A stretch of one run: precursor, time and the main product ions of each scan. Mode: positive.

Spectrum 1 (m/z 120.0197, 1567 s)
Product m/z: 60.958 68.983 77.009 84.960 86.956 86.965 86.993 87.956 87.994 88.953 91.055 97.008 102.971 105.004 106.004 106.964 107.001 120.020
int: 36 90 40 166 58 45 216 53 71 384 258 32 46 999 313 110 139 81

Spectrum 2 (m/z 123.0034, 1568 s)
Product m/z: 58.954 67.032 67.036 78.997 79.055 80.993 81.070 95.049 95.086 97.008 99.004 107.073 108.990 111.024 113.019 117.014
int: 91 29 31 32 42 26 55 18 21 371 981 21 42 186 999 41

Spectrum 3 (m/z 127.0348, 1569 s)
Product m/z: 56.965 57.935 81.070 84.960 85.963 97.008 99.004 100.025 102.971 105.004 109.102 111.023 113.019 116.972 117.040 120.981 123.014 127.035
int: 87 39 31 999 45 34 124 39 272 70 45 35 595 75 62 167 30 242

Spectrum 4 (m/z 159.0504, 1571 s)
Product m/z: 51.941 67.935 72.938 84.960 85.964 90.948 102.971 105.004 113.964 117.040 119.951 120.981 123.014 131.974 132.959 135.050 145.035 159.050
int: 42 54 46 999 43 47 222 98 175 255 57 135 40 140 49 195 567 39

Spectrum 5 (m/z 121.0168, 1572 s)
Product m/z: 60.958 66.995 66.998 70.980 84.960 87.956 87.994 88.953 88.991 93.070 97.008 102.971 105.004 106.004 106.964 107.001 111.024 121.017
int: 127 30 89 42 240 33 40 999 125 30 93 97 34 220 272 493 90 125

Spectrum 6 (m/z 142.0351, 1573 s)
Product m/z: 56.943 72.938 84.960 86.993 90.948 100.025 102.971 105.004 108.959 110.009 113.019 113.964 118.035 119.019 123.014 127.035 128.019 131.974
int: 217 520 403 96 337 375 116 355 116 61 184 999 229 86 135 129 710 695

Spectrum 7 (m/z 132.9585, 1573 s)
Product m/z: 56.943 58.998 68.983 72.938 77.009 86.993 90.948 91.024 101.009 104.964 105.004 106.004 109.035 119.019 120.020 122.974 123.014 128.019
int: 20 14 161 26 24 371 47 79 46 23 999 42 39 721 24 14 303 22

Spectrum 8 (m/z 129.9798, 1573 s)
Product m/z: 55.055 56.965 57.935 69.070 83.086 84.960 88.953 99.004 102.971 106.964 113.019 114.956 115.015 116.972 117.980 118.967 120.981 127.035
int: 36 41 23 113 27 636 127 39 169 39 339 23 999 132 24 29 73 230

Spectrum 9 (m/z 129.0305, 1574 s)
Product m/z: 55.055 64.944 64.948 69.070 83.086 88.953 99.004 100.025 100.999 105.004 113.019 115.015 116.972 118.967 119.037 123.014 127.035 129.030
int: 39 66 15 90 40 25 43 27 17 47 285 999 31 18 15 18 230 31

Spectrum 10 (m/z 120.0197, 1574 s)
Product m/z: 60.958 68.983 84.960 86.956 86.993 87.956 87.994 88.953 88.991 91.055 97.008 102.971 105.004 106.004 106.964 107.001 111.024 120.020
int: 67 82 117 70 255 59 87 475 61 211 37 46 999 345 142 145 41 94

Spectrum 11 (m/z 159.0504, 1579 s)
Product m/z: 51.941 57.070 67.935 72.938 84.960 102.971 105.004 113.964 117.040 119.951 120.981 127.024 131.974 132.959 135.050 143.996 145.035 159.051
int: 48 40 35 44 999 259 83 157 279 69 145 35 123 44 254 49 585 47

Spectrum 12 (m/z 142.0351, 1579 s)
Product m/z: 56.943 72.938 84.960 86.993 90.948 100.025 102.971 105.004 108.959 113.019 113.964 118.035 119.019 120.981 123.014 127.035 128.019 131.974
int: 220 532 533 92 332 404 136 393 106 185 999 229 88 73 150 127 758 712

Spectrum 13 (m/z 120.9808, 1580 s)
Product m/z: 60.958 65.970 65.974 70.980 84.960 88.953 88.991 91.055 92.058 93.070 97.008 102.971 104.948 105.004 106.004 106.964 107.001 111.024
int: 163 131 39 39 260 999 132 32 37 34 100 66 37 36 193 280 443 135

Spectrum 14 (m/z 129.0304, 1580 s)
Product m/z: 55.055 57.070 69.070 73.065 83.086 86.993 88.953 99.004 100.025 105.004 111.081 113.019 115.015 116.972 117.980 118.968 127.035 129.030
int: 40 15 84 13 34 14 43 38 23 35 14 285 999 39 12 18 253 36

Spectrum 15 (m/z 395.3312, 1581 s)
Product m/z: 57.070 69.070 81.070 83.086 95.086 97.101 109.102 125.132 185.132 199.149 211.148 215.144 225.163 251.179 253.196 293.225 377.320 395.329
int: 363 854 343 451 262 288 192 261 178 232 315 274 271 269 238 312 999 651

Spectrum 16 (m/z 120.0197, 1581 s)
Product m/z: 60.958 66.927 68.983 84.960 86.956 86.964 86.993 87.956 87.994 88.953 91.055 92.058 102.971 105.004 106.004 106.963 107.001 120.020
int: 74 78 69 147 83 58 289 60 98 455 276 33 67 999 380 109 173 103

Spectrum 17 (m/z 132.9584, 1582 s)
Product m/z: 68.983 72.938 77.009 86.993 90.948 91.024 101.009 104.964 105.004 106.004 108.959 109.035 118.967 119.019 120.020 122.974 123.014 128.019
int: 127 22 28 342 38 74 46 25 999 36 13 39 13 668 21 14 321 20

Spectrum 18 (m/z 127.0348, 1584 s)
Product m/z: 56.965 57.935 71.952 81.070 84.960 85.065 85.964 97.008 99.004 102.971 105.004 109.102 111.024 113.019 116.972 117.040 120.981 127.035
int: 93 45 24 39 999 24 48 44 130 258 68 43 29 571 73 62 153 232

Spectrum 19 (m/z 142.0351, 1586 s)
Product m/z: 56.943 72.938 84.960 86.993 90.948 100.025 102.971 105.004 108.959 113.019 113.964 118.035 119.019 120.981 123.014 127.035 128.019 131.974
int: 217 522 478 108 335 378 145 350 97 205 999 223 103 84 129 118 777 725

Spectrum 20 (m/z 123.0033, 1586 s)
Product m/z: 58.954 78.997 79.055 80.993 81.070 95.008 97.008 99.004 108.959 108.991 111.023 113.019 114.022 117.014
int: 97 35 34 21 35 15 368 999 18 43 188 902 19 48

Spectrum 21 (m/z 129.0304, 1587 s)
Product m/z: 55.055 57.071 59.050 69.070 83.086 86.993 88.953 99.003 100.025 105.004 113.019 113.964 115.015 116.972 117.981 118.968 127.035 129.030
int: 28 13 15 65 35 15 33 28 20 40 338 12 999 27 14 18 286 47

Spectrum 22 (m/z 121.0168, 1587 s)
Product m/z: 56.965 60.958 75.945 84.960 87.994 88.953 88.991 91.055 92.058 93.070 97.008 102.971 104.948 106.004 106.964 107.001 111.024 121.016
int: 57 169 44 187 38 999 94 28 26 41 78 65 49 180 311 373 111 107

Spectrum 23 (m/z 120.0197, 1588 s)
Product m/z: 56.965 60.958 68.983 84.960 86.956 86.964 86.993 87.956 87.994 88.953 88.991 91.055 105.004 106.004 106.963 107.001 111.024 120.020
int: 39 54 85 142 73 50 212 50 76 454 49 237 999 315 175 151 48 99

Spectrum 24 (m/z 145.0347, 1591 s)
Product m/z: 56.965 60.939 71.050 77.941 84.960 95.952 102.970 116.952 116.972 117.960 118.968 119.975 120.981 127.112 130.017 134.962 135.970 145.034
int: 68 87 59 61 999 52 267 139 123 83 752 258 140 53 68 134 58 81

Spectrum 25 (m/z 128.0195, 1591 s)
Product m/z: 69.070 83.086 84.960 86.956 86.993 97.008 99.004 100.025 105.004 109.101 113.019 113.964 115.015 116.972 117.040 118.035 123.014 128.019
int: 62 36 54 34 35 49 150 94 162 38 705 41 999 88 34 57 57 97

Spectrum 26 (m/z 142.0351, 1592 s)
Product m/z: 56.943 64.996 72.938 84.960 86.993 90.948 100.025 102.970 105.004 108.958 113.019 113.964 118.035 119.019 123.014 127.035 128.019 131.974
int: 232 77 525 440 117 350 425 125 401 109 220 999 260 85 130 139 740 732

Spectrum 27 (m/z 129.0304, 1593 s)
Product m/z: 55.055 69.070 73.065 83.086 88.953 99.004 100.025 105.003 106.963 111.117 113.019 115.015 116.972 117.980 118.968 119.019 127.035 129.030
int: 29 76 15 30 35 34 19 35 12 14 305 999 30 12 17 12 248 45

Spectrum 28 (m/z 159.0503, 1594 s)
Product m/z: 51.941 56.966 67.935 84.960 85.963 86.993 90.948 102.971 105.003 113.964 117.040 119.951 120.981 130.979 131.974 135.051 143.997 145.035
int: 57 42 41 999 41 38 50 264 57 165 224 60 150 37 129 189 41 578

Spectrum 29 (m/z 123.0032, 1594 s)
Product m/z: 54.989 58.951 58.954 78.997 79.055 80.993 81.070 93.013 97.008 99.004 107.039 107.073 108.990 111.024 113.019 117.014
int: 16 15 79 28 46 47 70 16 360 971 17 26 60 181 999 47

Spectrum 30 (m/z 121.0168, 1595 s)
Product m/z: 56.965 60.958 70.980 75.945 84.960 87.994 88.953 88.991 93.070 97.008 102.971 104.948 105.004 106.004 106.963 107.001 111.024 121.017
int: 39 147 36 36 282 44 999 127 46 111 70 37 35 184 320 453 149 143

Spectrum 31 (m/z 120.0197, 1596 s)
Product m/z: 60.958 68.983 84.960 86.956 86.964 86.993 87.956 87.994 88.953 88.991 91.024 91.055 105.004 106.004 106.963 107.001 111.023 120.020
int: 65 58 159 55 36 233 47 72 350 39 63 248 999 302 114 175 40 94

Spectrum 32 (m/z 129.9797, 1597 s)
Product m/z: 55.055 56.965 57.070 59.050 69.070 83.086 84.960 88.953 99.004 102.971 106.963 113.019 115.015 116.972 117.980 118.967 120.981 127.035
int: 46 32 25 26 98 37 604 129 46 162 38 316 999 123 26 25 74 216

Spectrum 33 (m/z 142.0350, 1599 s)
Product m/z: 56.943 72.938 84.960 86.993 90.948 100.025 102.971 105.004 108.959 113.019 113.964 118.035 119.019 120.981 123.014 127.035 128.019 131.974
int: 192 540 368 112 302 382 110 378 119 187 999 216 72 59 140 136 750 729

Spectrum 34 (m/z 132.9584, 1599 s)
Product m/z: 68.983 72.938 77.009 86.993 87.994 90.948 91.024 101.009 104.964 105.004 106.004 109.035 119.019 120.020 122.974 123.014 124.015 128.019
int: 132 20 25 346 17 38 70 41 24 999 45 44 665 28 15 320 15 23

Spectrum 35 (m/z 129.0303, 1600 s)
Product m/z: 55.055 59.050 69.070 73.065 83.086 86.993 88.953 99.004 100.025 105.004 113.019 115.015 116.972 118.035 118.968 123.014 127.035 129.030
int: 37 18 93 22 35 24 38 46 30 45 308 999 23 18 23 22 266 39

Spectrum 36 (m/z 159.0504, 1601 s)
Product m/z: 51.941 56.966 65.064 72.938 84.960 85.964 90.948 102.971 105.004 113.964 117.040 119.951 120.981 123.014 131.974 135.050 145.035 145.967
int: 62 34 203 33 999 45 31 275 49 114 147 49 119 41 75 131 406 33

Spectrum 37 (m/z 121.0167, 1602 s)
Product m/z: 56.965 60.958 70.980 75.945 84.960 87.994 88.953 88.991 93.070 97.008 102.971 104.948 106.004 106.964 107.001 111.024 111.032 121.017
int: 51 131 31 46 296 34 999 110 46 118 94 43 184 337 492 135 42 130

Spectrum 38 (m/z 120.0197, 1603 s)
Product m/z: 60.958 68.983 84.960 86.956 86.993 87.994 88.953 91.024 91.055 92.058 102.971 105.004 106.004 106.963 107.001 109.035 111.023 120.020
int: 69 73 204 50 216 84 369 43 257 36 46 999 357 112 168 39 36 86

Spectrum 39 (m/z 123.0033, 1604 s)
Product m/z: 58.954 60.987 70.068 78.997 79.055 80.993 81.070 90.957 95.086 97.008 99.004 106.943 107.073 108.990 111.023 113.019 117.014
int: 74 23 14 28 32 35 37 14 18 370 946 25 14 44 207 999 43

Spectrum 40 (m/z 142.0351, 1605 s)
Product m/z: 56.943 72.938 84.960 86.993 90.948 100.025 102.971 105.004 108.959 113.019 113.964 118.035 119.019 120.981 123.014 127.035 128.019 131.974
int: 215 496 466 97 337 369 141 388 116 186 999 226 91 66 128 125 764 671

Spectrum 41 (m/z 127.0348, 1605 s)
Product m/z: 56.965 57.936 81.070 84.960 85.964 97.008 99.004 100.025 102.971 105.004 109.102 111.024 113.019 116.972 117.040 120.981 123.014 127.035
int: 86 42 39 999 49 43 148 49 272 81 48 39 603 67 63 147 36 240

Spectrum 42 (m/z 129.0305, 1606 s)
Product m/z: 55.055 59.050 69.070 73.065 83.086 86.993 88.953 99.004 100.025 105.004 106.963 113.019 115.015 116.972 117.980 123.014 127.035 129.030
int: 23 14 74 15 28 14 30 38 18 47 16 291 999 28 16 14 249 33

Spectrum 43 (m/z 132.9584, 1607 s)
Product m/z: 56.943 68.983 72.938 77.009 86.993 90.948 91.024 101.009 104.964 105.004 106.004 109.035 119.019 120.020 122.974 123.014 124.015 128.019
int: 15 126 19 24 332 32 71 41 25 999 41 40 680 24 15 335 12 20

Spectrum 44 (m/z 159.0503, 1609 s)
Product m/z: 51.941 56.965 72.938 84.960 85.963 90.948 102.091 102.971 105.003 113.964 117.040 119.951 120.981 131.974 132.959 135.050 145.035 146.036
int: 54 40 40 999 40 40 40 294 81 166 260 60 131 109 39 259 676 50

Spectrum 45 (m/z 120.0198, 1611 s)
Product m/z: 60.958 68.983 77.009 84.960 86.956 86.993 87.994 88.953 88.990 91.024 91.055 92.058 105.004 106.004 106.963 107.001 111.023 120.020
int: 72 80 34 145 67 229 65 389 38 53 247 38 999 294 94 151 35 79

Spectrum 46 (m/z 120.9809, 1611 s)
Product m/z: 56.965 60.958 70.980 75.945 84.960 87.994 88.953 88.991 92.058 93.070 97.008 102.971 104.949 106.004 106.964 107.001 107.053 111.024
int: 60 167 28 44 206 33 999 83 25 50 86 45 52 197 265 389 41 95

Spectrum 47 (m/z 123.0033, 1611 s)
Product m/z: 58.954 60.987 67.055 72.094 78.997 79.055 80.993 81.070 97.008 99.004 99.955 104.071 106.944 107.074 108.990 111.024 113.019 117.014
int: 101 18 17 15 36 31 26 47 416 999 13 15 18 18 40 239 988 36

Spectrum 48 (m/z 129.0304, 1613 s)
Product m/z: 55.055 59.050 69.070 73.065 83.086 88.953 99.003 100.025 100.999 105.004 111.081 111.117 113.019 115.015 116.972 118.967 127.035 129.030
int: 29 12 80 12 33 39 42 25 11 35 16 13 302 999 35 22 239 45

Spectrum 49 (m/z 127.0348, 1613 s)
Product m/z: 56.965 57.935 71.952 81.070 84.960 85.963 97.008 99.004 100.025 102.971 105.004 109.101 111.023 113.019 116.972 117.040 120.981 127.035
int: 87 39 23 29 999 52 38 119 30 282 51 50 34 518 60 39 144 231

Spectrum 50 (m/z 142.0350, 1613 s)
Product m/z: 56.943 72.938 84.960 86.993 90.948 100.025 102.971 105.004 108.959 113.019 113.964 118.035 119.019 120.981 123.014 127.035 128.019 131.974
int: 225 546 450 103 363 419 120 401 113 204 999 252 99 62 126 153 835 724

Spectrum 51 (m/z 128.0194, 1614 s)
Product m/z: 51.941 69.070 81.070 83.086 84.960 86.956 97.008 99.004 100.025 105.003 113.019 113.964 115.015 116.972 117.039 118.035 123.014 128.019
int: 39 49 32 32 53 43 46 163 102 135 705 33 999 89 40 64 51 104

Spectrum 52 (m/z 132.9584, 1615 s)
Product m/z: 56.943 58.998 68.983 72.938 77.009 86.993 90.948 91.024 101.009 104.964 105.004 106.004 109.035 119.019 120.020 122.974 123.014 128.019
int: 16 14 123 21 29 307 39 62 38 24 999 38 42 673 25 19 326 17

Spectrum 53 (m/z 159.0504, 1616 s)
Product m/z: 51.941 56.965 67.935 72.938 84.960 85.964 102.092 102.971 105.004 113.964 117.040 119.951 120.981 131.974 132.959 135.050 143.997 145.035
int: 48 31 50 38 999 32 32 306 49 134 179 45 176 97 41 172 46 478

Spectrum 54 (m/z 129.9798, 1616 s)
Product m/z: 55.055 56.965 57.070 57.935 69.070 83.086 84.960 88.953 99.004 102.971 106.964 113.019 114.957 115.015 116.972 117.980 120.981 127.035
int: 48 47 27 32 118 28 727 140 45 171 42 323 28 999 132 41 100 209

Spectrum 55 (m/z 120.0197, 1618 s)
Product m/z: 60.958 68.983 84.960 86.956 86.964 86.993 87.956 87.994 88.953 91.024 91.055 97.008 105.004 106.004 106.963 107.001 111.024 120.020
int: 95 74 128 102 61 235 60 93 506 50 209 45 999 339 164 136 45 87

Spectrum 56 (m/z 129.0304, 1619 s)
Product m/z: 55.055 59.050 64.963 69.070 73.065 83.086 88.953 99.004 100.025 105.004 111.117 113.019 115.015 116.972 117.980 118.968 127.035 129.030
int: 39 16 87 92 21 43 52 43 28 40 17 312 999 38 20 28 264 41

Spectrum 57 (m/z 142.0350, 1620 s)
Product m/z: 56.943 72.938 84.960 86.993 90.948 100.025 102.971 105.004 108.958 113.019 113.964 118.035 119.019 120.981 123.014 127.035 128.019 131.974
int: 199 534 535 120 329 381 139 381 104 202 999 244 90 72 129 132 810 729

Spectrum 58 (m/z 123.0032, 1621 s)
Product m/z: 50.925 58.954 67.055 78.998 79.055 81.070 95.086 97.008 99.004 107.073 108.991 111.024 113.019 117.014 120.024
int: 14 85 19 33 42 45 16 321 999 18 38 173 979 45 17

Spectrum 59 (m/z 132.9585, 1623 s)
Product m/z: 58.998 68.983 72.938 77.009 86.993 90.948 91.024 101.009 104.964 105.004 106.004 109.035 118.967 119.019 120.020 123.014 124.015 128.019
int: 14 134 19 23 331 36 73 40 23 999 41 35 16 667 25 328 15 20

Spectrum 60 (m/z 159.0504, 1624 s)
Product m/z: 51.941 72.938 84.960 85.964 90.948 102.091 102.971 105.003 113.964 117.040 119.951 120.981 131.975 132.959 135.050 143.997 145.035 146.036
int: 61 48 999 59 31 31 298 84 132 218 59 168 100 38 192 42 555 48

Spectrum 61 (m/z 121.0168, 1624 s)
Product m/z: 56.965 60.958 70.980 75.946 84.960 87.994 88.953 88.991 93.070 97.008 102.971 104.949 106.004 106.964 107.001 111.024 111.031 121.017
int: 49 124 27 26 293 39 999 88 65 106 65 59 160 295 372 141 29 122

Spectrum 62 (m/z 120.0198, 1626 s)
Product m/z: 60.958 68.983 77.009 84.960 86.956 86.964 86.993 87.956 87.994 88.953 91.055 102.970 105.004 106.004 106.964 107.001 111.023 120.020
int: 63 59 33 142 59 41 227 39 82 465 215 49 999 313 142 124 40 68

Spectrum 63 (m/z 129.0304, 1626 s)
Product m/z: 55.055 64.958 64.962 69.070 73.065 83.086 88.953 99.003 100.025 105.004 113.019 115.015 116.972 117.980 118.968 119.019 127.035 129.031
int: 26 50 22 86 18 37 44 39 20 48 325 999 41 19 21 16 255 33

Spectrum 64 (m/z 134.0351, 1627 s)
Product m/z: 68.983 84.960 86.993 87.994 88.991 91.024 101.009 102.971 105.004 106.004 107.001 109.035 119.019 120.020 120.981 121.016 123.014 124.015
int: 151 527 367 67 35 60 36 122 999 188 90 40 584 123 39 59 285 67

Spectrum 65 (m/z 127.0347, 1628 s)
Product m/z: 56.965 57.935 71.952 81.070 84.960 85.963 97.008 99.004 100.025 102.971 105.003 109.102 111.024 113.019 116.972 117.040 120.981 127.035
int: 81 31 24 24 999 38 38 107 25 263 48 39 31 523 54 51 141 206

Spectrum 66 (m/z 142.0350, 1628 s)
Product m/z: 56.943 72.938 84.960 86.993 90.948 100.025 102.971 105.004 108.959 113.019 113.964 118.035 119.019 120.981 123.014 127.035 128.019 131.974
int: 241 553 648 104 366 405 200 359 110 231 999 230 86 103 130 133 759 773

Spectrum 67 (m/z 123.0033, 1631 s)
Product m/z: 58.954 75.072 78.997 79.054 80.993 81.070 95.049 97.008 99.004 104.071 107.074 108.990 111.024 113.019 117.014
int: 73 12 30 27 23 40 17 363 999 14 24 36 218 934 33

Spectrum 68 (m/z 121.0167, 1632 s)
Product m/z: 56.966 57.935 60.958 75.945 84.960 87.994 88.953 88.991 93.070 97.008 102.970 104.948 106.004 106.963 107.001 107.073 111.024 121.017
int: 38 23 134 46 394 33 999 95 47 117 131 27 151 275 383 25 108 78

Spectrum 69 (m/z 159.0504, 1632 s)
Product m/z: 51.941 56.965 67.935 72.938 84.960 85.964 102.971 105.003 113.964 117.040 119.951 120.981 131.974 132.959 135.050 143.997 145.035 145.966
int: 46 41 26 27 999 44 277 49 88 118 48 115 80 29 119 41 312 30

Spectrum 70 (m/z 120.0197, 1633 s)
Product m/z: 60.958 66.976 68.983 84.960 86.956 86.964 86.993 87.956 87.994 88.953 91.055 97.008 102.971 105.004 106.004 106.964 107.001 120.020
int: 101 82 76 198 105 54 194 76 68 602 276 47 61 999 321 153 165 69

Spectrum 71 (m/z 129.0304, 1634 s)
Product m/z: 55.055 59.050 69.070 73.065 83.086 88.953 99.003 100.025 105.004 106.963 113.019 115.015 116.972 117.980 118.968 123.014 127.035 129.030
int: 34 16 96 18 48 58 37 23 43 22 320 999 41 17 25 15 254 43

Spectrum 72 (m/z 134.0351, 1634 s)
Product m/z: 68.983 84.960 86.993 87.994 91.024 101.009 102.971 105.004 106.004 107.001 109.035 119.019 120.020 120.981 121.017 123.014 124.015 125.012
int: 166 760 346 60 69 37 162 999 193 89 37 603 155 49 70 298 57 35

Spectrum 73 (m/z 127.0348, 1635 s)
Product m/z: 56.965 57.935 71.952 81.070 84.960 85.964 86.956 97.008 99.004 102.971 105.004 109.101 111.024 113.019 116.972 117.040 120.981 127.035
int: 91 33 25 20 999 39 17 26 99 266 38 26 22 426 62 31 120 172

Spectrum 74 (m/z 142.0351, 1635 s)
Product m/z: 56.943 72.938 84.960 86.993 90.948 100.025 102.971 105.004 108.958 113.019 113.964 118.035 119.019 120.981 123.014 127.035 128.019 131.974
int: 221 516 702 86 330 336 193 341 101 234 999 238 77 108 131 143 698 718

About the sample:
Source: Pavona decussata
Mass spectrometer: ThermoTM Q-ExactiveTM mass spectrometer
Preparation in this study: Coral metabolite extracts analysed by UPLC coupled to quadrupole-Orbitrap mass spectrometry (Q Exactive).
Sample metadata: material: coral
Data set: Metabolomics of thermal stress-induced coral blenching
